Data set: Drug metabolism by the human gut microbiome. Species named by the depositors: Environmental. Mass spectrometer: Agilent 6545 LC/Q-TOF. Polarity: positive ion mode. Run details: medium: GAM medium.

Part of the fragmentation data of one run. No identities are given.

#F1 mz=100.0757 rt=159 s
strong (>30%): 100.078

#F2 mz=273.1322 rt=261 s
strong (>30%): 124.990 140.041 140.918 148.084 158.071 169.077 187.079 192.930 198.924 201.107 209.063
medium (5-30%): 116.010 144.080 146.066 153.909 175.893 182.929 208.943 215.056 242.025
weak (<5%): 102.991 206.036

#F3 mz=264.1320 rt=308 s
strong (>30%): 112.075 120.016 120.081 123.076 134.092
medium (5-30%): 109.055 114.036 119.977 121.082 124.004 125.114 134.059 142.106 153.999 156.080 189.045
weak (<5%): 114.058 164.018 178.059

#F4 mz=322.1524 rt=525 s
strong (>30%): 110.056 120.081 121.077 134.057 135.088 146.027 156.048 167.056 167.994 176.097 201.059 224.078 230.153
medium (5-30%): 100.930 134.084 138.125 149.088 165.943 184.932 194.052 194.102 276.013

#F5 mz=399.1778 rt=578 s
strong (>30%): 116.070 119.074 131.059 148.041 150.981 155.043 161.130 194.049 220.055 237.058 248.046 249.059 250.017 275.085 297.104 321.093
medium (5-30%): 121.074 139.006 154.987 219.049 247.039 349.173

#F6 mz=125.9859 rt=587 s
strong (>30%): 109.549 122.321

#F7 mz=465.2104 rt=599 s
strong (>30%): 120.081 121.062 145.071 148.037 170.055 170.928 184.047 187.088 210.076 211.116 264.106 267.115 268.066 270.030 302.847 307.111 324.149 356.188 375.141 403.282 457.142 459.353

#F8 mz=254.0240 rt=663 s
strong (>30%): 124.044 154.064 155.056 181.073
medium (5-30%): 105.032 110.988 111.026 121.082 123.045 127.053 141.068 220.090
weak (<5%): 154.889 190.228 209.073

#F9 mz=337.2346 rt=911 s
strong (>30%): 219.116 312.021
medium (5-30%): 107.058 118.892 246.793
weak (<5%): 233.961 315.207

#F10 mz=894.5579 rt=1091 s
strong (>30%): 539.240 540.244
medium (5-30%): 615.255 616.258 894.552

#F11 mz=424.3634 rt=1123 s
strong (>30%): 107.073 107.087 116.070 120.088 123.076 128.062 133.086 197.180 244.205 279.067 307.095
medium (5-30%): 116.100 143.885 176.161 177.163 228.189 262.046 272.912 274.133 277.726 301.207 379.016

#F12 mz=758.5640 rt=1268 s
strong (>30%): 283.261
medium (5-30%): 184.070 207.026 236.096 281.050 299.255 313.273 685.864
weak (<5%): 135.117 147.066 164.999 326.946 341.022 392.387 590.353 665.822

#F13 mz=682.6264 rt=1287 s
strong (>30%): 132.102 185.128 280.265 338.098 377.312
medium (5-30%): 213.041 224.051 262.243 312.668 362.351 375.453 378.315 466.087 522.365 564.979 591.026
weak (<5%): 437.318

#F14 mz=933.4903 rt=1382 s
strong (>30%): 133.006 594.159 594.185 603.575 654.190 655.731
medium (5-30%): 119.932 260.786 493.547 530.499 573.582 594.498 595.000 614.918 656.131 656.541 758.263 768.268 813.462 862.301 866.120 933.478

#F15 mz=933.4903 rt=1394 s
strong (>30%): 594.160 595.175 625.139 654.182 655.195
medium (5-30%): 184.854 218.797 312.296 448.670 476.311 482.404 562.241 574.866 577.053 652.474 688.470 689.532 800.398 867.771 903.400 924.391 929.830

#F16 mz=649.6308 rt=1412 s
strong (>30%): 264.268 265.271
medium (5-30%): 252.275 264.122 264.790 283.285 388.339 401.989 469.299 575.583 591.068
weak (<5%): 128.093

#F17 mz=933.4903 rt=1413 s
strong (>30%): 236.236 277.211 375.847 594.166 595.185 627.197 654.175 655.179
medium (5-30%): 143.106 243.200 364.668 473.703 526.851 554.915 561.586 654.529 671.989 722.391 810.241 843.106 890.378 901.432

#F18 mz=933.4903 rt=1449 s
strong (>30%): 146.161 550.140 594.172 595.183 654.187
medium (5-30%): 121.070 225.882 269.857 327.048 362.277 425.665 520.123 532.111 599.266 601.604 623.144 632.537 655.210 660.692 818.849 873.474 900.475
